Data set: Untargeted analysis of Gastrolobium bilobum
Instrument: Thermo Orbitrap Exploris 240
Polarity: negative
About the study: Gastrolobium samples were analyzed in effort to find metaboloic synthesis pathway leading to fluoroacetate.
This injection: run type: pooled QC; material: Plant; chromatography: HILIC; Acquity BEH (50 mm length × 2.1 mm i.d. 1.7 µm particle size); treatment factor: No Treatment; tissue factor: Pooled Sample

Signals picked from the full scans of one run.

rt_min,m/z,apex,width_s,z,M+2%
1.87,328.0452,1.0e5,1,-,-
1.87,238.9317,1.0e5,5,-,-
1.87,306.9193,9.0e4,4,-,-
1.87,395.8935,6.0e4,4,-,-
1.87,472.8338,5.8e4,4,-,-
1.87,462.8784,1.6e5,4,-,-
1.87,367.9066,8.5e4,4,-,-
1.87,384.8620,8.3e4,4,-,-
1.87,293.0491,2.5e5,4,1,-
1.87,154.9474,6.1e4,7,-,-
1.87,327.1299,6.0e4,2,-,-
1.87,294.9822,5.5e4,11,-,-
1.87,91.0243,5.3e4,5,-,-
1.88,242.0517,1.4e5,4,-,-
1.88,385.1141,8.3e4,1,-,-
1.88,210.8841,5.7e4,2,-,-
1.88,125.8999,5.6e4,3,-,-
1.88,343.0460,5.4e4,3,-,-
1.88,157.0619,3.1e5,1,-,-
1.88,256.9581,7.6e4,1,-,-
1.88,275.0885,7.1e4,1,-,-
1.88,91.0108,6.7e4,1,-,-
1.88,215.0328,6.1e5,4,1,30
1.88,332.9219,2.5e5,9,-,-
1.88,123.9021,1.1e5,7,-,-
1.88,254.9604,9.0e4,1,-,-
1.88,112.9804,7.6e4,2,-,-
1.88,396.8922,6.5e4,3,-,-
1.88,145.0143,5.3e4,2,-,-
1.88,530.8658,8.0e4,4,-,-
1.88,176.9494,6.0e4,2,-,-
1.88,226.9963,5.2e4,1,-,-
1.88,109.0407,5.0e4,1,-,-
1.89,326.9034,5.4e5,5,1,9
1.89,129.9758,3.3e5,5,-,-
1.89,146.9386,2.8e5,10,-,-
1.89,318.9798,2.5e5,4,-,-
1.89,113.0244,1.3e5,2,-,-
1.89,234.8323,1.2e5,21,-,-
1.89,269.0879,9.9e4,1,-,-
1.89,100.9041,7.4e4,2,-,-
1.89,232.9246,7.2e4,1,-,-
1.89,236.8305,6.3e4,7,-,-
1.89,240.9288,5.1e4,3,-,-
1.89,394.8907,5.2e5,5,-,-
1.89,142.8966,1.5e5,1,-,-
1.89,174.9557,1.4e5,2,-,-
1.89,112.9900,1.0e5,5,-,-
1.89,478.8522,7.6e4,7,-,-
1.89,144.8944,7.2e4,2,-,-
1.89,174.0772,6.6e4,1,-,-
1.89,256.0675,6.5e4,1,-,-
1.89,147.0663,6.4e4,1,-,-
1.89,205.0630,5.6e4,1,-,-
1.89,336.8592,5.6e4,1,-,-
1.89,258.9159,4.4e5,8,-,-
1.89,98.9068,3.3e5,1,-,-
1.89,75.0087,2.6e5,19,-,-
1.89,87.0087,1.5e5,3,-,-
1.89,188.0564,1.3e5,1,-,-
1.89,201.0381,8.6e4,2,-,-
1.89,188.9332,6.9e4,4,-,-
1.89,292.9970,6.1e4,1,-,-
1.89,203.0562,5.8e4,1,-,-
1.89,147.0299,5.6e4,1,-,-
1.89,122.9755,5.1e4,2,-,-
1.89,108.9356,5.1e4,1,-,-
1.89,102.9488,5.1e4,12,-,-
1.89,102.9021,5.0e4,1,-,-
1.89,68.9957,3.5e5,3,-,-
1.89,299.9192,3.2e5,2,1,-
1.89,367.0646,1.6e5,1,-,-
1.89,219.0146,1.5e5,5,-,-
1.89,168.9894,1.4e5,4,-,-
1.89,175.0612,1.3e5,1,-,-
1.89,229.9371,1.2e5,1,-,-
1.89,265.1195,1.2e5,1,-,-
1.89,283.1034,1.2e5,1,-,-
1.89,129.9364,1.1e5,1,-,-
1.89,435.0522,1.0e5,1,-,-
1.89,237.0252,9.4e4,2,-,-
1.89,205.0353,9.2e4,1,-,-
1.89,145.0507,8.7e4,2,-,-
1.89,165.0404,8.3e4,1,-,-
1.89,188.8877,8.1e4,3,-,-
1.89,285.9086,6.9e4,7,-,-
1.90,193.0718,5.5e5,1,1,-
1.90,133.0506,5.0e5,2,-,-
1.90,491.1406,3.8e5,1,1,-
1.90,191.0198,3.7e5,1,-,-
1.90,191.0561,3.6e5,1,-,-
1.90,187.9418,3.4e5,1,-,-
1.90,129.0193,1.8e5,1,-,-
1.90,307.0413,1.4e5,1,-,-
1.90,100.9051,1.2e5,2,-,-
1.90,112.9804,1.1e5,3,-,-
1.90,349.9949,1.1e5,1,-,-
1.90,59.0139,1.0e5,2,-,-
1.90,117.0193,9.4e4,2,-,-
1.90,137.0244,8.1e4,2,-,-
1.90,113.0607,8.0e4,1,-,-
1.90,131.0714,3.6e5,1,-,-
1.90,212.9792,2.7e5,3,-,-
1.90,245.0780,1.8e5,1,-,-
1.90,375.0288,1.5e5,1,-,-
1.90,99.0088,1.2e5,2,-,-
1.90,332.0156,1.0e5,1,-,-
1.90,194.9886,9.2e4,9,-,-
1.90,275.9943,9.1e4,1,-,-
1.90,363.9731,8.3e4,2,-,-
1.90,221.0931,6.4e4,1,-,-
1.90,135.0425,5.4e4,2,-,-
1.90,359.1019,5.0e4,1,-,-
1.90,118.9926,6.1e5,3,-,-
1.90,248.0540,5.2e5,1,-,-
1.90,201.1245,4.3e5,1,1,-
1.90,316.0415,3.6e5,1,1,-
1.90,101.0244,2.1e5,2,-,-
1.90,180.0666,2.1e5,1,-,-
1.90,244.9854,1.5e5,11,-,-
1.90,71.0139,1.3e5,2,-,-
1.90,384.0292,1.3e5,1,-,-
1.90,374.1455,1.2e5,1,-,-
1.90,144.9918,1.0e5,2,-,-
1.90,143.0350,8.7e4,2,-,-
1.90,325.9973,8.6e4,1,-,-
1.90,228.0488,7.8e4,1,-,-
1.90,520.0042,6.9e4,1,-,-
1.90,264.0282,6.3e4,1,-,-
1.90,245.0435,6.0e4,2,-,-
1.90,212.9893,5.4e4,2,-,-
1.90,393.9838,4.9e4,1,-,-
1.90,220.0827,5.4e5,2,-,-
1.90,119.0350,5.2e5,2,-,-
1.90,222.0984,3.6e5,1,-,-
1.90,268.1039,2.1e5,1,-,-
1.90,344.9791,1.9e5,3,-,-
1.90,452.0162,1.2e5,1,-,-
1.90,157.0118,9.7e4,2,-,-
1.90,57.9757,8.0e4,5,-,-
1.90,400.0031,5.3e4,1,-,-
1.90,511.0038,4.9e4,1,-,-
1.91,313.1142,2.0e5,1,-,-
1.91,468.8966,1.8e5,1,-,-
1.91,255.0722,1.1e5,1,-,-
1.91,536.8841,9.6e4,2,-,-
1.91,84.9907,8.5e4,1,-,-
1.91,537.1461,7.7e4,1,-,-
1.91,195.0510,7.6e4,2,-,-
1.91,187.8888,7.6e4,2,-,-
1.91,189.8891,5.0e4,3,-,-
1.91,230.9698,1.5e5,3,-,-
1.91,346.1256,1.1e5,1,-,-
1.91,442.8943,7.1e4,1,-,-
1.91,604.8714,6.5e4,1,-,-
1.91,184.8897,5.7e4,3,-,-
1.91,226.8014,5.3e4,1,-,-
1.91,287.9562,5.2e4,1,-,-
1.91,79.0176,4.9e4,2,-,-
1.91,588.8974,4.8e5,2,1,-
1.91,724.8727,1.8e5,1,-,-
1.91,289.9568,7.3e4,1,-,-
1.91,50.3251,5.9e4,3,-,-
1.92,656.8849,3.5e5,1,-,-
1.92,690.8785,1.4e5,1,2,-
1.92,622.8911,9.4e4,1,-,-
1.92,826.8535,8.3e4,1,-,-
1.92,698.8666,7.3e4,1,-,-
1.92,664.8713,6.3e4,1,-,-
1.93,334.0757,1.6e5,2,-,-
1.93,182.0751,9.7e4,2,-,-
1.93,293.1243,7.7e4,1,-,-
1.93,173.0093,1.4e5,2,-,-
1.93,232.9866,5.6e4,2,-,-
1.93,227.0773,5.9e5,2,1,-
1.93,209.0667,4.8e5,2,-,-
1.93,175.0248,2.6e5,2,-,-
1.93,329.0879,1.5e5,2,1,-
1.93,309.1126,1.2e5,1,-,-
1.93,143.0350,1.0e5,2,-,-
1.93,175.0635,1.0e5,1,-,-
1.93,323.1349,6.6e4,1,-,-
1.93,171.0298,5.2e4,3,-,-
1.94,101.0244,2.3e5,2,-,-
1.94,131.0350,2.0e5,2,-,-
1.94,275.0385,1.9e5,1,-,-
1.94,146.0459,1.4e5,2,-,-
1.94,144.0666,1.1e5,3,-,-
1.94,196.0228,1.1e5,2,-,-
1.94,59.0138,9.3e4,1,-,-
1.94,231.1350,7.2e4,2,-,-
1.94,195.0332,7.2e4,1,-,-
1.94,182.9779,6.8e4,5,-,-
1.94,439.1069,6.7e4,1,-,-
1.94,148.0526,6.5e4,2,-,-
1.94,300.9741,5.4e4,2,-,-
1.94,308.0988,5.1e4,1,-,-
1.94,755.9546,5.0e4,1,-,-
1.94,214.0333,5.0e4,1,-,-
1.94,343.1246,3.5e5,2,1,-
1.94,161.0455,2.9e5,2,-,-
1.94,371.1196,2.5e5,2,1,-
1.94,299.0983,1.4e5,2,-,-
1.94,297.1192,1.1e5,2,-,-
1.94,280.1403,6.5e4,1,-,-
1.94,145.0143,6.2e4,1,-,-
1.94,368.9615,5.6e4,2,-,-
1.94,128.0353,2.2e5,1,-,-
1.94,173.0455,1.9e5,2,-,-
1.94,325.1142,1.5e5,2,-,-
1.94,187.1088,1.2e5,2,-,-
1.94,190.8425,8.3e4,18,-,-
1.94,172.0616,1.0e5,1,-,-
1.94,97.0118,9.8e4,1,-,-
1.94,231.0480,8.5e4,2,-,-
1.94,241.0329,7.1e4,2,-,-
1.94,243.0508,5.2e4,1,-,-
1.95,59.0138,9.3e4,1,-,-
1.95,210.0701,6.2e4,2,-,-
1.95,265.1040,5.0e4,1,-,-
1.95,293.0491,1.7e5,2,-,-
1.95,217.1194,1.0e5,2,-,-
1.95,436.9491,5.2e4,1,-,-
1.95,307.0647,1.3e5,2,-,-
1.95,100.9336,3.5e5,1,-,-
1.95,144.9235,3.5e5,1,-,-
1.95,173.9262,3.0e5,2,-,-
1.95,129.9364,1.5e5,2,-,-
1.95,292.9971,7.0e4,1,-,-
1.95,323.0596,6.4e4,2,-,-
1.95,101.9338,5.1e4,1,-,-
1.96,229.0484,1.5e5,2,-,-
1.96,215.0328,6.9e4,2,-,-
1.96,145.9236,5.1e4,1,-,-
1.96,182.9991,6.7e4,4,-,-
1.96,442.8940,5.5e4,2,-,-
1.96,374.9065,6.4e4,2,-,-
1.96,306.9193,6.2e4,4,-,-
1.96,329.1091,1.8e5,1,-,-
1.96,435.8940,9.8e4,4,-,-
1.96,182.9804,7.3e4,3,-,-
1.97,326.9034,2.2e5,4,-,-
1.97,136.8631,4.7e5,2,-,-
1.97,394.8908,3.0e5,2,-,-
1.97,155.8742,1.3e5,2,-,-
1.97,462.8781,9.9e4,2,-,-
1.97,116.9286,9.9e4,3,-,-
1.97,411.1122,8.2e4,1,-,-
1.97,98.9068,1.3e5,5,-,-
1.97,157.8719,7.5e4,1,-,-
1.97,264.9345,6.2e4,4,-,-
1.97,224.8034,7.3e4,2,-,-
1.97,278.0996,7.1e4,1,-,-
1.98,182.9991,7.7e4,2,-,-
1.98,337.0777,2.6e5,1,-,-
1.98,455.1018,2.1e5,1,-,-
1.98,211.0823,2.3e5,1,-,-
1.98,341.1090,1.2e5,1,-,-
1.98,357.1039,9.4e4,1,-,-
1.98,377.0857,8.2e4,1,-,-
1.98,204.0856,8.0e4,7,-,-
1.98,404.1048,7.3e4,1,-,-
1.98,305.0126,5.5e4,2,-,-
1.98,261.9256,1.5e5,1,-,-
1.98,68.9958,1.5e5,2,-,-
1.98,189.0405,1.2e5,1,-,-
1.98,218.9636,1.1e5,2,-,-
1.98,188.9417,1.1e5,1,-,-
1.98,247.0435,7.5e4,2,-,-
1.98,131.0350,7.4e4,1,-,-
1.98,203.9367,7.0e4,1,-,-
1.98,185.9474,6.9e4,1,-,-
1.98,343.9687,6.5e4,1,-,-
1.98,260.9265,6.4e4,1,-,-
1.98,371.1196,6.4e4,1,-,-
1.98,263.9276,5.7e4,1,-,-
1.98,238.9317,5.5e4,3,-,-
1.98,165.0226,5.4e4,2,-,-
1.99,274.9739,4.4e5,1,-,-
1.99,229.9372,4.3e5,1,-,-
1.99,217.1194,2.7e5,1,-,-
1.99,233.9296,2.0e5,1,-,-
1.99,130.0510,1.5e5,1,-,-
1.99,99.0088,1.3e5,2,-,-
1.99,258.9252,1.1e5,1,-,-
1.99,173.0093,9.6e4,1,-,-
1.99,255.9271,9.5e4,1,-,-
1.99,195.0333,9.4e4,1,-,-
1.99,237.0252,9.1e4,1,-,-
1.99,259.9247,9.0e4,1,-,-
1.99,198.0384,7.4e4,1,-,-
1.99,257.9251,6.6e4,1,-,-
1.99,187.1088,6.5e4,1,-,-
1.99,231.0485,5.7e4,1,-,-
1.99,175.0612,5.7e4,2,-,-
1.99,333.0417,5.1e4,4,-,-
1.99,117.0193,4.9e4,1,-,-
1.99,129.9758,2.9e5,4,-,-
1.99,217.0330,2.6e5,2,-,-
1.99,144.0302,2.5e5,1,-,-
1.99,212.0177,1.6e5,1,-,-
1.99,189.9969,1.5e5,2,-,-
1.99,234.0231,1.2e5,5,-,-
1.99,172.9579,1.1e5,1,-,-
1.99,142.9818,9.0e4,1,-,-
1.99,233.9707,7.2e4,1,-,-
1.99,261.0592,7.1e4,2,-,-
1.99,108.0294,5.7e4,1,-,-
1.99,182.9846,2.1e5,1,-,-
1.99,280.0053,5.7e4,1,-,-
1.99,88.0040,5.5e4,5,-,-
1.99,247.9600,5.4e4,5,-,-
1.99,192.0231,5.1e4,2,-,-
2.00,258.9159,1.7e5,4,-,-
2.00,307.0670,2.1e5,1,-,-
2.00,180.8996,5.1e4,1,-,-
2.00,190.9284,4.8e5,9,-,-
2.00,197.9631,1.7e5,4,-,-
2.00,157.8720,8.6e4,2,-,-
2.00,138.8602,8.0e4,2,-,-
2.00,230.9984,7.4e4,5,-,-
2.00,142.8967,5.0e4,4,-,-
2.00,89.0244,6.4e5,1,-,-
2.01,210.0078,9.1e4,1,-,-
2.01,182.9987,7.9e4,1,-,-
2.01,226.8012,6.1e4,6,-,-
2.01,243.0180,5.5e5,1,-,-
2.01,311.0055,3.9e5,1,-,-
2.01,229.9974,2.9e5,11,-,-
2.02,353.0702,5.9e5,1,1,-
2.02,302.0730,5.6e5,1,1,-
2.02,275.0540,4.7e5,1,1,35
2.02,118.0509,3.9e5,0,-,-
2.02,397.0965,3.4e5,1,1,-
2.02,319.0801,1.5e5,1,-,-
2.02,403.0669,9.6e4,1,-,-
2.02,346.0989,2.9e5,1,1,-
2.02,283.1035,2.7e5,1,-,-
2.02,285.0828,2.4e5,1,-,-
2.02,389.1302,1.8e5,1,-,-
2.02,174.0772,1.3e5,1,-,-
2.02,345.1040,1.2e5,1,-,-
2.02,101.0244,7.4e4,1,-,-
2.02,226.9965,8.8e4,2,-,-
2.02,431.1405,8.5e4,1,-,-
2.02,131.0350,7.8e4,1,-,-
2.02,196.0592,6.0e4,1,-,-
2.02,449.1514,5.8e4,1,-,-
2.02,327.1297,4.8e5,1,1,-
2.02,402.1618,3.2e5,1,1,-
2.02,441.1227,2.9e5,1,1,-
2.02,322.0133,2.4e5,1,-,-
2.02,390.1249,2.3e5,1,-,-
2.02,363.1062,1.9e5,1,-,-
2.02,433.1562,9.7e4,1,-,-
2.02,477.1826,7.3e4,1,-,-
2.02,119.0350,6.2e4,2,-,-
2.02,285.9635,5.7e4,1,-,-
2.02,256.0857,5.0e4,1,-,-
2.03,254.0258,4.5e5,1,1,-
2.03,446.1881,4.5e5,1,1,-
2.03,258.9789,4.2e5,1,-,-
2.03,302.0471,2.2e5,1,-,-
2.03,310.0780,1.4e5,1,-,-
2.03,233.9363,1.2e5,2,-,-
2.03,390.0007,1.2e5,1,-,-
2.03,215.9495,1.1e5,1,-,-
2.03,217.9758,1.0e5,1,-,-
2.03,290.0858,9.2e4,1,-,-
2.03,304.9845,8.7e4,1,-,-
2.03,237.0252,8.2e4,1,-,-
2.03,292.0163,7.7e4,1,-,-
2.03,457.9884,7.5e4,1,-,-
2.03,312.1300,7.2e4,1,-,-
2.03,337.0341,7.0e4,1,-,-
2.03,327.0789,6.9e4,1,-,-
2.03,395.0661,6.5e4,1,-,-
2.03,217.9473,6.1e4,1,-,-
2.03,394.9535,5.8e4,1,-,-
2.03,263.9812,5.4e4,1,-,-
2.03,292.0677,5.3e4,1,-,-
2.03,203.9368,5.0e4,2,-,-
2.03,284.0367,5.0e4,1,-,-
2.03,175.0612,5.0e4,1,-,-
2.03,475.1669,4.9e4,1,-,-
2.03,304.0341,1.4e5,1,-,-
2.03,246.0594,8.8e4,1,-,-
2.03,173.0092,8.6e4,1,-,-
2.03,249.9420,7.5e4,1,-,-
2.03,350.1070,7.5e4,1,-,-
2.03,269.0878,3.2e5,1,-,-
2.03,332.0965,1.3e5,1,-,-
2.03,388.1460,1.1e5,1,-,-
2.03,68.9958,1.2e5,1,-,-
2.03,182.0570,5.1e4,1,-,-
2.04,332.0839,7.7e4,1,-,-
2.04,461.1511,6.1e4,1,-,-
2.04,307.0526,1.4e5,1,-,-
2.04,375.0395,6.0e4,1,-,-
2.04,311.0985,5.5e4,4,-,-
